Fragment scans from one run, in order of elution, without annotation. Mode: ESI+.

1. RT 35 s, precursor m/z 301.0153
107.0614|95, 108.0684|241, 109.0717|48, 142.0541|21,
158.0754|31, 159.0802|68, 166.9758|21, 168.0556|33,
169.0648|62, 170.0704|37, 184.0757|37, 185.0817|594,
186.0894|999, 187.0923|133, 188.0984|29, 204.0327|167,
205.0372|40, 206.0300|51, 219.0437|97, 221.0588|674,
222.0609|65, 223.0550|178, 224.0564|28

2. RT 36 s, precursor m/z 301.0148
107.0612|132, 108.0684|237, 109.0728|53, 142.0525|21,
159.0769|76, 169.0626|90, 170.0693|66, 184.0758|42,
185.0812|476, 186.0894|999, 187.0932|136, 204.0325|183,
205.0301|29, 206.0304|58, 219.0430|53, 220.0525|21,
221.0585|573, 222.0610|104, 223.0568|179

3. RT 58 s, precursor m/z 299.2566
98.0667|52, 108.0664|276, 109.0696|66, 126.0563|49,
129.1052|53, 136.0648|60, 147.0817|52, 149.0627|49,
158.0723|111, 159.0787|78, 168.0145|49, 168.0567|83,
169.0666|81, 169.1537|52, 170.0830|89, 174.7865|59,
175.0099|49, 177.0512|50, 183.0630|55, 184.0567|52,
185.0820|516, 186.0901|776, 186.1417|59, 187.0916|140,
204.0311|79, 205.0380|76, 213.9960|73, 214.8839|50,
218.8943|57, 219.0423|85, 221.0591|999, 222.0651|95,
223.0774|49, 229.1520|58, 237.1370|49, 283.0951|50

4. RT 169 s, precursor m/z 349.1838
123.0406|101, 124.0004|127, 131.0935|120, 132.0831|108,
133.1085|113, 143.1214|165, 150.0919|99, 170.1374|118,
172.9020|99, 173.1321|99, 175.9130|99, 198.8845|96,
199.0902|132, 203.1201|101, 204.0816|102, 205.0966|104,
209.0640|99, 213.1593|94, 215.1461|99, 215.1781|97,
221.0877|101, 227.1073|122, 244.1238|120, 255.1023|96,
257.9357|104, 258.0027|96, 287.8450|113, 295.8726|102,
301.1247|142, 307.1379|97, 310.1971|96, 319.1049|97,
331.4026|120, 333.1418|108, 347.1743|96, 349.1857|999

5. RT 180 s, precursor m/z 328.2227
113.0615|135, 119.0517|201, 120.0815|231, 126.0315|142,
130.0847|144, 133.0601|109, 134.0893|120, 136.0779|999,
137.0820|108, 146.0538|126, 152.9526|117, 155.0031|108,
164.9452|113, 166.0873|176, 169.1336|118, 171.1030|117,
173.1277|113, 183.1459|203, 185.1643|362, 187.1380|205,
190.8818|117, 199.0076|140, 202.0786|111, 208.0274|124,
210.0320|120, 215.1381|282, 218.1358|118, 223.0809|115,
224.0643|152, 226.8793|144, 239.1291|108, 253.1625|111,
257.0852|113, 285.8381|113, 286.1372|138, 305.2043|129

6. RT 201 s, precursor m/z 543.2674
47.0216|66, 68.0196|61, 110.0747|327, 138.0648|117,
155.0972|61, 166.0600|78, 185.1691|95, 187.0759|91,
195.0877|293, 199.1407|91, 213.0942|99, 220.0968|85,
223.0751|67, 237.1353|114, 279.1340|999, 280.1383|148,
281.1394|80, 288.1112|72, 297.1387|70, 302.0907|86,
324.1328|155, 333.1339|65, 336.2020|247, 337.2057|91,
368.1792|61, 393.2287|155, 398.1757|63, 439.1539|246,
439.2196|68, 440.1562|75, 472.9247|61, 476.2161|89,
477.2200|73, 482.2026|79, 510.1890|66, 514.7274|63

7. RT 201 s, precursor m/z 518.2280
110.0261|100, 148.0416|139, 173.1268|139, 175.0534|285,
177.0482|101, 178.1316|110, 181.0645|110, 183.1568|117,
185.1678|171, 187.1057|164, 197.0580|98, 201.0874|109,
201.1156|229, 216.2103|147, 217.0619|117, 229.0733|100,
229.1543|999, 240.1315|109, 244.0242|112, 245.0505|156,
248.9518|112, 279.1329|207, 290.0775|110, 309.1416|566,
310.0847|100, 310.1490|162, 320.1656|114, 323.2174|117,
342.2329|120, 359.2466|118, 437.2076|109, 437.2691|100,
459.1631|430, 460.1686|182, 494.8871|101, 500.2078|132

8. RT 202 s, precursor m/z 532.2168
114.0954|56, 129.1058|65, 143.0321|58, 185.1622|72,
187.1014|74, 188.0556|55, 203.0983|59, 207.1154|82,
215.1096|85, 219.0785|81, 225.1191|55, 237.0999|61,
247.0642|58, 252.1674|57, 263.1158|72, 265.0890|80,
267.0068|59, 267.1107|56, 275.0891|165, 282.0867|88,
293.0713|60, 297.1057|80, 312.1920|57, 325.1126|127,
342.1123|120, 345.1302|69, 351.0891|74, 417.3055|57,
418.9028|58, 428.1396|60, 447.1884|64, 473.1432|999,
474.1491|207, 475.7256|62, 530.2506|84, 532.2210|112

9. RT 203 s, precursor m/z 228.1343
95.1003|46, 101.9826|46, 107.0519|45, 117.0563|60,
123.0437|59, 127.9422|46, 129.0721|46, 130.0100|45,
131.8957|46, 134.9863|46, 145.0682|61, 147.0333|56,
153.0582|90, 154.0656|547, 154.9883|50, 155.0663|141,
160.9969|46, 161.0675|93, 170.0577|84, 176.1053|57,
177.1355|46, 179.0853|57, 180.0681|55, 181.0757|999,
181.9563|45, 182.0792|190, 183.0805|64, 196.0993|61,
199.0855|607, 200.0929|192, 201.0881|70, 206.1168|68,
209.0693|61, 221.0668|48, 222.1071|51, 224.0023|46

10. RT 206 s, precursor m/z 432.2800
82.9842|143, 102.0570|154, 127.0424|165, 133.0873|999,
143.1214|139, 151.0373|158, 158.0972|152, 171.1468|169,
173.1214|147, 177.1090|362, 179.0483|160, 185.0611|173,
187.1428|370, 189.0853|143, 195.0237|141, 195.1276|186,
204.0049|147, 204.1113|158, 221.1346|158, 230.1579|147,
233.1470|143, 236.9401|160, 240.0968|163, 259.1438|139,
271.1906|145, 279.0970|150, 282.0803|178, 290.1393|145,
291.0848|202, 294.9501|139, 297.0568|139, 315.1318|150,
353.2007|145, 355.1834|156, 371.2240|206, 382.8858|158

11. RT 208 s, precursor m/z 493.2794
111.0669|126, 112.1111|189, 119.0523|156, 120.0589|212,
120.0807|249, 134.0872|130, 136.0732|217, 155.1185|299,
156.1413|124, 172.1396|163, 184.1456|145, 223.0070|130,
227.1282|152, 229.1466|160, 229.2079|279, 240.9939|123,
247.0674|123, 251.0692|284, 256.0682|124, 265.0877|347,
281.0896|143, 293.1215|152, 294.0076|132, 295.1891|162,
308.1663|137, 313.2115|169, 348.1473|162, 352.9392|134,
369.8711|126, 375.1616|124, 397.1754|128, 419.2029|158,
422.2216|136, 464.2435|162, 476.2587|165, 493.2829|999

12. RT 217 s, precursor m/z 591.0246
156.0137|61, 285.0241|38, 307.0055|999, 308.0079|182,
309.0031|335, 322.9705|27, 325.0160|41, 327.0101|46,
340.9819|26, 342.9772|20, 358.9932|32

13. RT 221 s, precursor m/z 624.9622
106.0543|152, 123.0473|49, 140.0168|72, 142.0098|50,
155.0594|59, 156.0125|62, 166.0518|56, 184.0769|75,
213.1702|51, 225.9578|49, 231.0325|53, 281.0959|52,
285.0257|92, 286.0285|58, 287.0190|64, 303.0863|52,
309.0286|54, 341.1932|55, 351.9669|77, 357.1341|52,
359.0023|66, 372.9857|61, 374.1460|50, 398.7649|58,
441.3905|52, 455.9861|100, 476.0002|69, 477.0021|55,
485.9534|57, 511.8750|49, 540.0082|127, 558.0216|74,
622.0341|999, 622.9047|57, 623.0370|586, 623.3070|55

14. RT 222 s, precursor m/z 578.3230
89.0773|77, 130.0703|77, 137.0835|90, 148.0537|72,
154.0633|72, 169.1337|94, 170.0016|74, 173.1272|89,
183.1120|306, 201.1231|172, 215.9681|90, 221.1282|105,
238.1288|79, 245.1153|74, 246.0367|74, 251.1815|80,
255.1840|79, 279.1360|999, 280.1382|169, 282.1851|140,
284.0996|77, 287.0180|118, 289.0181|129, 293.1307|99,
303.0749|82, 346.1431|135, 359.0144|94, 360.9756|79,
378.2012|95, 379.2109|75, 386.9921|84, 392.2104|76,
397.1149|83, 421.2049|78, 450.1360|78, 451.1825|73

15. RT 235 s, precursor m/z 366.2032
103.0580|107, 111.0442|106, 120.0818|848, 121.0815|208,
123.9277|132, 125.0892|130, 129.0660|106, 136.0732|176,
144.0820|179, 151.0206|114, 158.0302|104, 162.0912|587,
166.0608|122, 169.0635|102, 173.1278|150, 185.0292|102,
207.1135|999, 208.0627|111, 218.0516|122, 225.1590|101,
226.0636|101, 230.0794|127, 237.1253|107, 243.0634|112,
252.1084|104, 257.0740|101, 270.0076|116, 271.2109|127,
275.0808|106, 277.0857|101, 281.1837|107, 307.0045|138,
331.0127|129, 339.2254|107, 340.2843|112, 346.1174|197

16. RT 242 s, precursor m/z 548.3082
86.0154|149, 133.1201|184, 136.0763|497, 137.0803|200,
140.0703|146, 143.1182|244, 144.1196|153, 155.0854|155,
171.1181|180, 171.1476|153, 172.7924|158, 187.1097|262,
189.1041|155, 196.1108|151, 199.1454|149, 202.1676|158,
203.1070|246, 211.1155|169, 215.1391|999, 215.1725|153,
219.1349|149, 228.1031|149, 247.1443|258, 261.1638|144,
300.1953|244, 303.1761|164, 313.2154|175, 334.1441|169,
339.2248|175, 351.0725|155, 354.1468|153, 378.1924|200,
389.4798|149, 464.1783|153, 528.2017|164, 530.2916|153

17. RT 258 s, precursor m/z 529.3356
120.0789|118, 140.1431|121, 143.1177|918, 160.1129|118,
169.1352|152, 171.1131|999, 171.1441|164, 172.1105|149,
183.1488|166, 187.0701|123, 189.1239|211, 193.1019|126,
201.1207|264, 215.1393|309, 227.1718|116, 228.0997|121,
228.1327|121, 229.1585|214, 242.1512|448, 243.0790|119,
247.0393|128, 249.0334|121, 251.0293|142, 251.0986|116,
268.1625|124, 284.1203|116, 286.1644|207, 299.1662|252,
303.1411|130, 341.2241|124, 347.1634|150, 372.2180|162,
434.2195|143, 509.2979|145, 527.1754|124, 527.3107|195

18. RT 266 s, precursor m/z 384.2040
52.0018|449, 94.0535|536, 120.0817|691, 130.0938|529,
141.9655|509, 146.1211|536, 147.0493|731, 149.0551|496,
177.1133|556, 191.1190|704, 195.0568|476, 197.1640|456,
199.0861|516, 205.1286|543, 206.0710|449, 209.0503|523,
212.0634|590, 223.1403|509, 227.0577|798, 229.0462|744,
245.0646|972, 251.0713|476, 254.0394|483, 259.0866|483,
262.9685|697, 263.0790|563, 288.0571|476, 295.1922|603,
296.0534|463, 299.0264|456, 313.2012|999, 318.0563|543,
327.1315|536, 331.2173|771, 350.9624|463, 384.2055|818

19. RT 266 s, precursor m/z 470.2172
109.0298|44, 120.0787|61, 138.0591|63, 143.1214|61,
147.0841|59, 152.0502|43, 161.0627|44, 167.0703|999,
168.0749|135, 183.1490|57, 193.0913|43, 201.1214|46,
209.0805|527, 210.0801|86, 229.1579|44, 233.9824|44,
234.1071|43, 243.2116|44, 245.1841|46, 251.9626|43,
255.9856|44, 262.1415|59, 263.1785|44, 274.0821|51,
279.1203|50, 289.1516|42, 290.0785|52, 292.1270|47,
314.2010|42, 322.0717|54, 335.1730|53, 340.1808|42,
350.1575|50, 363.6624|44, 435.1897|50, 456.1701|55

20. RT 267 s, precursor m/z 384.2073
109.0650|503, 132.9366|571, 135.0534|541, 136.0714|653,
147.0427|496, 147.1154|488, 165.0184|496, 174.0776|624,
177.0582|804, 185.1315|503, 188.0558|593, 197.1280|571,
203.0238|714, 206.1342|511, 212.0753|638, 224.0902|563,
227.0923|488, 228.0459|548, 229.1609|488, 230.0012|511,
236.0973|563, 251.0973|684, 255.1372|578, 257.0904|556,
261.0191|533, 263.0824|661, 271.1088|496, 277.0850|488,
295.1891|811, 319.1070|511, 331.2149|653, 339.2282|503,
345.8095|503, 367.0172|526, 382.1484|999, 384.2100|533

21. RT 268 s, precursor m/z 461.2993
78.0830|91, 95.8803|109, 118.1480|109, 119.0550|98,
129.1052|125, 132.0788|97, 136.0736|164, 154.0864|91,
165.0731|100, 169.1019|97, 192.1530|92, 206.0742|91,
221.0823|103, 223.1110|115, 245.1249|153, 249.1206|98,
271.0826|101, 297.2213|106, 302.0971|94, 305.2145|98,
305.3638|100, 332.2215|100, 335.0202|110, 340.1405|97,
346.2415|106, 356.0901|113, 374.1806|113, 376.0670|94,
376.2290|92, 384.0965|104, 388.2762|95, 397.2812|268,
415.3002|383, 416.2994|228, 459.2510|119, 461.2998|999

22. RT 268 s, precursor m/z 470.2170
107.0525|80, 120.0821|75, 122.0712|77, 147.0527|69,
147.1106|70, 150.1275|70, 156.0768|68, 162.0582|72,
165.0502|69, 167.0697|999, 173.0036|69, 175.1230|83,
177.0617|105, 183.1124|93, 183.1516|69, 187.0866|68,
189.0821|76, 193.0850|86, 195.0821|76, 195.9437|68,
201.1242|86, 209.0796|557, 220.0338|72, 231.0877|73,
235.0326|69, 257.1733|73, 280.0581|80, 282.1472|69,
321.1722|74, 321.2322|76, 324.1262|88, 351.2050|69,
365.1195|76, 395.1609|82, 405.1208|69, 468.2061|74

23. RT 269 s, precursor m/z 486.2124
128.1606|77, 133.0695|71, 151.9866|70, 153.0594|79,
178.0762|66, 183.0790|69, 192.1034|71, 194.9461|65,
215.1335|81, 243.1331|90, 265.1014|71, 271.0695|68,
306.0815|85, 308.0698|91, 322.0468|66, 323.1209|66,
330.1843|70, 337.1043|75, 340.0378|66, 346.2310|67,
349.1035|90, 353.0999|86, 355.1123|72, 363.0955|75,
364.3109|89, 383.1168|115, 383.1488|70, 395.1187|75,
397.1311|71, 412.1109|83, 412.8311|70, 427.1385|999,
428.1447|305, 429.0147|83, 429.1454|105, 484.2121|86

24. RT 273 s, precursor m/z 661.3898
120.0800|165, 175.9710|133, 179.0164|130, 185.0922|269,
187.1026|130, 192.1062|130, 194.1393|165, 199.1173|153,
215.1394|999, 216.1400|175, 219.0089|169, 233.1649|536,
251.0767|145, 261.1576|446, 262.1624|304, 267.1370|167,
278.0486|159, 302.1679|302, 314.1036|131, 318.9756|131,
343.1827|137, 348.0754|147, 348.1941|139, 360.2275|149,
362.1099|204, 372.6863|143, 403.2388|249, 420.0025|175,
433.5119|139, 434.6673|169, 441.2440|139, 447.2631|210,
458.4613|139, 463.0925|131, 473.0679|137, 474.1840|133

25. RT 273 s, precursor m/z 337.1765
87.9861|60, 102.0550|115, 108.0440|66, 118.0767|62,
124.0770|323, 134.0665|61, 136.0761|311, 158.1120|103,
159.0058|64, 161.1308|60, 164.0703|999, 165.0768|113,
168.0772|71, 173.0354|62, 175.0735|60, 182.0800|206,
188.0476|63, 190.0920|60, 213.1100|63, 219.0854|74,
219.1678|61, 230.0916|90, 246.1481|65, 247.0801|66,
253.0839|70, 254.1255|64, 259.0479|64, 261.0898|72,
275.0801|64, 276.1558|85, 286.1417|100, 293.1300|98,
295.1935|108, 300.1206|64, 314.0636|66, 335.2312|67

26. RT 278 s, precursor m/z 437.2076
74.0100|129, 105.1097|131, 107.0497|383, 121.0677|217,
122.0712|226, 130.0646|119, 131.0572|126, 133.0652|388,
135.0997|119, 141.0655|999, 141.0900|155, 149.0590|122,
160.0985|126, 168.9843|164, 175.0757|120, 177.0890|160,
178.8968|129, 187.1176|120, 199.0080|131, 199.0921|129,
203.1078|135, 215.0762|129, 223.1051|270, 227.1313|124,
231.0787|133, 250.0825|129, 252.1015|120, 298.1955|129,
309.1898|160, 331.1422|172, 363.1245|205, 374.0923|133,
392.3014|128, 397.2224|129, 404.1398|120, 437.2055|465

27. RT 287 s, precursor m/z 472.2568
93.0729|110, 120.0773|162, 133.0884|221, 145.0187|98,
152.0279|107, 157.1037|107, 160.0850|105, 161.0094|102,
161.0926|96, 167.0713|421, 177.0556|101, 177.1127|150,
182.0944|113, 189.0434|96, 191.1042|119, 202.1463|99,
209.0813|145, 215.0815|105, 244.1046|99, 273.9729|101,
283.1474|102, 285.1310|104, 288.1228|96, 299.0878|120,
314.1545|99, 317.9958|101, 321.1513|98, 365.0237|105,
368.2723|105, 469.2499|128, 469.7514|113, 470.1100|101,
472.2520|999

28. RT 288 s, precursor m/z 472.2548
55.9483|75, 101.1113|62, 105.0729|61, 150.0689|100,
157.0939|58, 161.0726|59, 167.0703|999, 168.0732|322,
177.1091|98, 187.0851|57, 193.0781|79, 207.0852|62,
209.0803|539, 210.0821|63, 215.0671|82, 229.1417|58,
231.0561|63, 236.1001|80, 246.1059|95, 269.0928|65,
274.9974|64, 278.8942|66, 280.1227|58, 297.0771|70,
313.6970|68, 327.8943|60, 331.2090|85, 337.2096|58,
362.0679|70, 372.2026|59, 410.1895|58, 414.2403|76,
430.2480|60, 431.9897|76, 458.2508|57, 472.2568|224

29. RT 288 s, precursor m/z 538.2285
112.0894|88, 120.0786|90, 136.0843|105, 143.1308|95,
147.1128|87, 154.1259|94, 164.1141|91, 173.0613|87,
183.0412|87, 188.0856|92, 215.0730|121, 229.1087|91,
247.0829|108, 251.0513|105, 251.0749|97, 254.1409|94,
268.0735|181, 293.0310|95, 296.0660|155, 302.0449|128,
315.0892|115, 348.1209|115, 361.2665|110, 363.1566|145,
364.1739|102, 373.1888|102, 392.1222|97, 393.0098|123,
407.1090|101, 408.1485|88, 473.2283|120, 499.1696|91,
510.2290|88, 518.3249|90, 536.2788|119, 538.2302|999

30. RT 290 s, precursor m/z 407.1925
128.0186|102, 143.0831|107, 166.0831|122, 167.0220|95,
176.1473|92, 177.0521|130, 182.0875|94, 188.0744|87,
192.9083|101, 205.0336|112, 211.0580|92, 226.9720|100,
229.0130|102, 229.1062|88, 234.0427|88, 242.1226|102,
246.1026|91, 247.1108|85, 252.0547|88, 271.1311|114,
272.9933|100, 286.1049|95, 291.1080|91, 291.9836|98,
303.1580|95, 319.1880|107, 323.2223|112, 327.0989|100,
337.1936|87, 338.8322|95, 348.0969|91, 351.1483|98,
359.2358|188, 359.2474|115, 364.1356|100, 407.1917|999

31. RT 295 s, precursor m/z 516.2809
101.0752|63, 102.0668|61, 136.1062|68, 139.0461|79,
144.0747|116, 151.0980|67, 174.9489|67, 186.1195|62,
187.0820|62, 187.1093|61, 215.0960|70, 220.1167|121,
224.0883|71, 229.0640|73, 241.1323|67, 243.9866|68,
272.1171|65, 286.9883|66, 292.0685|63, 303.1425|78,
312.1072|69, 318.0051|67, 333.1158|67, 371.9068|61,
375.3032|61, 383.0366|73, 387.2211|104, 391.1725|79,
391.9814|63, 399.1710|61, 415.1620|68, 419.6797|64,
442.7264|65, 513.2792|154, 513.7748|213, 516.2802|999

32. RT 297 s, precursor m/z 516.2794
128.1019|117, 129.1032|131, 133.0831|115, 148.0623|118,
164.0835|127, 193.0603|139, 215.1472|122, 217.1020|242,
220.1172|231, 228.0786|124, 229.1488|187, 239.1058|118,
245.1308|118, 274.1508|125, 277.0250|129, 277.1243|120,
288.0268|145, 299.0021|143, 301.1197|132, 318.0067|152,
322.1462|148, 329.1371|120, 340.6938|120, 341.2278|129,
342.2699|118, 346.2195|125, 348.6871|136, 407.7373|127,
423.7294|131, 433.1740|124, 473.1797|117, 473.7419|118,
494.0162|132, 494.5951|122, 513.2908|118, 516.2750|999

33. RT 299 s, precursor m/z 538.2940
67.0330|87, 97.9917|79, 107.0461|75, 127.0444|100,
133.0853|89, 144.0787|146, 147.0452|75, 163.0296|79,
166.0896|72, 173.0952|81, 177.1111|125, 210.0679|76,
210.1140|81, 221.1391|130, 222.1289|71, 240.1092|113,
249.1147|84, 249.1649|71, 283.1023|92, 302.0620|94,
324.9062|92, 329.0612|104, 329.2163|84, 329.9705|84,
391.1635|75, 404.1327|85, 406.1652|75, 413.2141|72,
415.7798|78, 490.1885|94, 498.2797|76, 525.9503|77,
535.7886|115, 536.2187|71, 536.2939|81, 538.2960|999

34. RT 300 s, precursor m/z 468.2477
105.0667|72, 120.0822|90, 123.0590|93, 132.0988|73,
135.0485|72, 139.0485|73, 139.1001|69, 140.9087|72,
148.1357|83, 156.0773|71, 157.0913|76, 167.0657|107,
175.1200|80, 179.0932|141, 188.0718|71, 192.1031|74,
207.1252|96, 210.0967|72, 211.1207|81, 224.1390|115,
241.0831|84, 259.1305|75, 259.8446|71, 283.0622|74,
285.1551|233, 287.2041|81, 288.0097|80, 306.1661|79,
307.9286|83, 321.7964|79, 342.1574|147, 343.1675|109,
344.1729|999, 345.1706|173, 357.2424|77, 468.2469|286

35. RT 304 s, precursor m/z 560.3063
107.0523|67, 132.9799|69, 133.0634|146, 133.0841|177,
139.0743|73, 144.0760|303, 166.0884|70, 177.1112|126,
181.0511|71, 188.1053|126, 200.0267|67, 205.0251|71,
210.1169|69, 213.0980|67, 228.0395|83, 229.0447|98,
259.9824|75, 303.1478|71, 310.2071|66, 313.0887|70,
326.1399|67, 327.1471|71, 330.1461|67, 387.1013|66,
407.1714|77, 410.1006|73, 427.1487|80, 433.2049|77,
434.1612|83, 445.1224|66, 449.7180|84, 491.1264|75,
499.2120|68, 557.8027|113, 558.2642|73, 560.3101|999

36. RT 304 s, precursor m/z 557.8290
110.0615|448, 120.0872|477, 123.0436|632, 124.0843|385,
133.0859|999, 135.0670|459, 139.1095|385, 144.0793|448,
150.0542|436, 177.1117|545, 178.1103|408, 185.0971|448,
188.1032|413, 193.0354|436, 213.9345|431, 229.0913|488,
229.1513|545, 230.1093|402, 230.1617|632, 231.0601|574,
257.0946|603, 266.1563|465, 267.0131|390, 309.2066|431,
323.1524|408, 323.2244|459, 339.1105|390, 355.1417|413,
366.6968|396, 400.6757|442, 411.9464|402, 447.0746|425,
453.4055|402, 499.2284|454, 511.1091|390, 555.3338|431

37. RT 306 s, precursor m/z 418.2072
107.0504|325, 130.0643|317, 134.0930|114, 139.0416|106,
146.0601|163, 148.0450|108, 149.0576|128, 160.9995|113,
165.0347|177, 171.1182|103, 188.0696|542, 189.0723|136,
212.0693|205, 219.0940|163, 220.1049|119, 222.0941|103,
228.0644|113, 230.0748|106, 234.0841|150, 245.1963|156,
289.1311|113, 290.1460|111, 293.0801|127, 294.1372|999,
295.1372|211, 296.1391|167, 296.9092|103, 302.1313|109,
313.2006|105, 318.1395|102, 339.2035|145, 340.9985|102,
342.1521|119, 348.1567|102, 349.1774|124, 357.1000|125

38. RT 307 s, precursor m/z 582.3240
133.0870|174, 144.0776|82, 146.1290|64, 148.0693|72,
165.0553|66, 166.0905|119, 177.1080|110, 178.1252|64,
180.0978|75, 181.1263|75, 188.1076|76, 200.1283|69,
216.1532|65, 221.1334|64, 229.1501|130, 230.1670|63,
233.1652|70, 236.0851|78, 243.1403|82, 260.1624|63,
268.1549|66, 273.1024|76, 353.1896|75, 384.3108|78,
399.1460|78, 465.1892|64, 479.1531|66, 482.6927|74,
521.2939|68, 538.2997|87, 562.3080|64, 569.3010|88,
579.3089|123, 579.8384|86, 580.3167|154, 582.3203|999

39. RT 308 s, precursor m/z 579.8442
117.0938|531, 120.0831|909, 133.0857|958, 151.1277|448,
155.1009|620, 166.0902|785, 175.0990|462, 177.0536|523,
177.1144|999, 181.0405|448, 188.1028|496, 207.1098|503,
215.2015|448, 232.1253|455, 247.1020|441, 265.1816|455,
270.1376|475, 277.1445|448, 303.1175|441, 343.1625|648,
363.1547|517, 368.0805|523, 373.0664|531, 375.2085|723,
421.0583|482, 455.7372|448, 480.2459|448, 507.2794|469,
520.2144|482, 520.9808|434, 525.6235|455, 533.9227|441,
543.2225|606, 557.2946|489, 577.2444|475

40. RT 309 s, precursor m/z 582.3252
102.0711|107, 120.0789|170, 121.0237|92, 133.0650|100,
133.0832|253, 134.0850|91, 137.1404|98, 144.0772|95,
157.1439|99, 164.9123|99, 166.0889|94, 177.1106|117,
178.0549|88, 180.0498|107, 192.9225|90, 203.8772|100,
212.1332|100, 217.1069|125, 229.0466|150, 231.0998|88,
242.0351|100, 259.9989|102, 279.0439|102, 286.0772|130,
303.1168|95, 312.0589|131, 325.9862|96, 357.1880|108,
372.1745|98, 407.2042|90, 421.1806|94, 437.1533|94,
502.3400|88, 519.2536|92, 580.2568|95, 582.3204|999

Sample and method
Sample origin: Homo sapiens
Instrument: maXis
Study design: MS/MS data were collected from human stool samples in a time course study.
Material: stool
Method: maXis instrument, MS/MS
Study: Human Stool Study from Human Stool
